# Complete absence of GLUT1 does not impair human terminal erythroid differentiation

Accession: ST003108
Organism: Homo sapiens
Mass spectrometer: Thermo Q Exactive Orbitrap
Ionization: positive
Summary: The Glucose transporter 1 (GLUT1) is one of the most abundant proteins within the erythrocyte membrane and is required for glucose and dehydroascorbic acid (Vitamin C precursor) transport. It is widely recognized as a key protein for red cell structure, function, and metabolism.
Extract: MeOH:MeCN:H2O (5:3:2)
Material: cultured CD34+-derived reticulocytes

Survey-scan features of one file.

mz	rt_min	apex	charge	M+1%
90.0920	1.80	2.3e4	-	-
223.1324	1.80	2.1e4	-	-
325.1620	1.80	2.1e4	-	-
150.1125	1.80	2.1e4	-	-
178.1226	1.80	1.9e4	-	-
251.1850	1.81	1.2e5	-	-
273.1670	1.81	1.1e5	-	-
123.0442	1.81	7.8e4	-	-
441.2792	1.81	7.2e4	-	-
127.0755	1.81	5.9e4	-	-
358.9853	1.81	5.1e4	-	-
123.0406	1.81	4.3e4	-	-
349.0303	1.81	3.2e4	-	-
360.9850	1.81	2.7e4	-	-
142.1106	1.81	2.5e4	-	-
125.0963	1.81	6.5e4	-	-
171.1016	1.81	6.2e4	-	-
356.3631	1.81	4.9e4	-	-
153.0910	1.81	4.4e4	-	-
253.1409	1.81	3.9e4	-	-
129.0911	1.81	2.7e4	-	-
119.0140	1.81	2.3e4	-	-
133.9747	1.81	1.8e4	-	-
81.0706	1.82	1.6e5	-	-
95.0861	1.82	9.5e4	-	-
198.1487	1.82	9.5e4	-	-
112.5199	1.82	6.0e4	-	-
135.1169	1.82	5.7e4	-	-
101.5092	1.82	4.8e4	-	-
108.0232	1.82	4.2e4	-	-
313.1619	1.82	3.6e4	-	-
93.0705	1.82	2.3e4	-	-
116.9623	1.82	1.8e4	-	-
98.0141	1.83	9.9e4	-	-
269.1355	1.83	8.2e4	-	-
229.1434	1.83	6.8e4	-	-
100.0144	1.83	6.1e4	-	-
69.9945	1.83	4.4e4	-	-
88.0049	1.83	3.8e4	-	-
223.0937	1.83	3.8e4	-	-
138.9800	1.83	3.6e4	-	-
133.9269	1.83	3.1e4	-	-
138.0550	1.83	2.9e4	-	-
101.0118	1.83	2.5e4	-	-
79.9975	1.83	2.4e4	-	-
445.2768	1.83	2.2e4	-	-
111.9848	1.83	1.8e4	-	-
225.0428	1.83	2.0e5	-	-
73.0477	1.83	1.8e5	-	-
117.9598	1.83	1.7e5	-	-
192.0505	1.83	1.7e5	-	-
143.9590	1.83	1.3e5	-	-
184.0580	1.83	1.2e5	-	-
116.9722	1.83	1.2e5	-	-
133.0136	1.83	9.3e4	-	-
202.2164	1.83	8.9e4	-	-
98.9619	1.83	8.3e4	-	-
182.9618	1.83	7.9e4	-	-
126.9676	1.83	7.3e4	-	-
140.9512	1.83	7.1e4	-	-
291.1950	1.83	5.7e4	-	-
339.1412	1.83	5.6e4	-	-
75.0270	1.83	5.6e4	-	-
90.0091	1.83	5.6e4	-	-
78.9997	1.83	5.5e4	-	-
209.1535	1.83	5.5e4	-	-
169.0346	1.83	5.3e4	-	-
239.1620	1.83	5.2e4	-	-
333.1441	1.83	5.2e4	-	-
267.1567	1.83	4.9e4	-	-
309.2056	1.83	4.8e4	-	-
334.1856	1.83	4.7e4	-	-
248.0587	1.83	4.5e4	-	-
91.0092	1.83	4.3e4	-	-
140.9617	1.83	4.1e4	-	-
265.0351	1.83	4.1e4	-	-
153.0546	1.83	3.8e4	-	-
309.1669	1.83	3.8e4	-	-
209.1151	1.83	3.4e4	-	-
157.1223	1.83	2.8e4	-	-
135.9256	1.83	2.7e4	-	-
299.1483	1.83	2.7e4	-	-
128.9631	1.83	2.3e4	-	-
269.1743	1.83	2.2e4	-	-
142.9836	1.83	2.0e4	-	-
95.0444	1.83	1.9e4	-	-
281.1360	1.83	1.5e4	-	-
172.9563	1.84	1.8e5	-	-
174.0401	1.84	1.6e5	-	-
199.1691	1.84	1.3e5	-	-
158.9860	1.84	1.2e5	-	-
168.0550	1.84	9.9e4	-	-
138.9953	1.84	9.7e4	-	-
112.9672	1.84	9.5e4	-	-
242.1020	1.84	8.2e4	-	-
111.5194	1.84	8.0e4	-	-
345.2268	1.84	7.4e4	-	-
140.9957	1.84	7.1e4	-	-
181.0143	1.84	7.1e4	-	-
176.9526	1.84	6.3e4	-	-
116.0530	1.84	6.2e4	-	-
178.9906	1.84	5.3e4	-	-
145.9544	1.84	4.9e4	-	-
227.1640	1.84	4.7e4	-	-
165.0911	1.84	4.6e4	-	-
152.9949	1.84	4.4e4	-	-
121.1014	1.84	4.4e4	-	-
181.9881	1.84	3.8e4	-	-
125.9724	1.84	3.5e4	-	-
213.9827	1.84	2.6e4	-	-
70.9922	1.84	2.5e4	-	-
180.9897	1.84	2.2e4	-	-
207.1380	1.84	1.9e4	-	-
124.9565	1.84	1.8e4	-	-
171.9593	1.84	1.8e4	-	-
196.0166	1.84	1.8e4	-	-
188.9784	1.84	1.7e4	-	-
240.0864	1.85	2.3e5	-	-
169.1222	1.85	1.3e5	-	-
151.1117	1.85	1.3e5	-	-
184.0967	1.85	9.1e4	-	-
179.0926	1.85	7.5e4	-	-
85.0767	1.85	7.1e4	-	-
85.0403	1.85	6.5e4	-	-
143.9809	1.85	6.0e4	-	-
100.0636	1.85	5.9e4	-	-
139.1117	1.85	5.7e4	-	-
153.9933	1.85	4.7e4	-	-
100.0398	1.85	2.8e4	-	-
161.9695	1.85	2.3e4	-	-
157.9885	1.85	1.9e4	-	-
160.9836	1.85	1.6e4	-	-
528.2367	1.85	1.5e5	-	-
110.5221	1.85	1.5e5	-	-
186.9809	1.85	1.2e5	-	-
309.2267	1.85	1.1e5	-	-
217.1070	1.85	7.4e4	-	-
382.2712	1.85	5.4e4	-	-
197.1173	1.85	4.9e4	-	-
174.9534	1.85	4.7e4	-	-
371.2400	1.85	3.2e4	-	-
142.9911	1.85	2.8e4	-	-
251.1250	1.85	2.8e4	-	-
178.9493	1.85	2.6e4	-	-
118.9676	1.85	2.6e4	-	-
100.9573	1.85	2.5e4	-	-
169.9773	1.85	2.0e4	-	-
113.1077	1.85	1.8e4	-	-
226.2163	1.85	1.7e4	-	-
146.0600	1.86	2.2e5	-	-
166.0862	1.86	1.9e5	-	-
174.9567	1.86	1.7e5	-	-
109.5220	1.86	1.6e5	-	-
107.0707	1.86	1.6e5	-	-
131.5336	1.86	1.4e5	-	-
212.1643	1.86	1.3e5	-	-
145.1223	1.86	1.1e5	-	-
89.0604	1.86	9.4e4	-	-
245.0469	1.86	9.1e4	-	-
165.9909	1.86	8.5e4	-	-
207.0174	1.86	6.9e4	-	-
331.1284	1.86	5.9e4	-	-
195.9934	1.86	5.4e4	-	-
130.5217	1.86	4.8e4	-	-
67.0551	1.86	4.7e4	-	-
239.0888	1.86	4.1e4	-	-
466.3289	1.86	3.5e4	-	-
227.1277	1.86	3.4e4	-	-
207.0986	1.86	3.4e4	-	-
108.5179	1.86	3.1e4	-	-
142.1225	1.86	3.0e4	-	-
381.2594	1.86	3.0e4	-	-
209.0128	1.86	3.0e4	-	-
518.3211	1.86	2.8e4	-	-
97.0766	1.86	2.8e4	-	-
237.1095	1.86	2.8e4	-	-
215.9836	1.86	2.8e4	-	-
130.0863	1.86	2.7e4	-	-
225.1486	1.86	2.6e4	-	-
235.1691	1.86	2.3e4	-	-
215.1278	1.86	1.9e4	-	-
119.9573	1.86	1.8e4	-	-
140.9855	1.86	1.7e4	-	-
221.1535	1.86	1.6e4	-	-
402.2375	1.86	1.6e4	-	-
111.5223	1.87	2.1e5	-	-
261.0166	1.87	1.6e5	-	-
367.2088	1.87	1.4e5	1	19
255.1125	1.87	1.2e5	-	-
259.0162	1.87	1.1e5	-	-
327.2161	1.87	9.0e4	-	-
180.0654	1.87	7.7e4	-	-
133.9302	1.87	7.6e4	-	-
196.0967	1.87	7.1e4	-	-
167.1068	1.87	5.6e4	-	-
544.3369	1.87	4.5e4	-	-
207.1590	1.87	3.7e4	-	-
251.1632	1.87	3.2e4	-	-
137.9642	1.87	2.2e4	-	-
413.2656	1.87	1.4e4	-	-
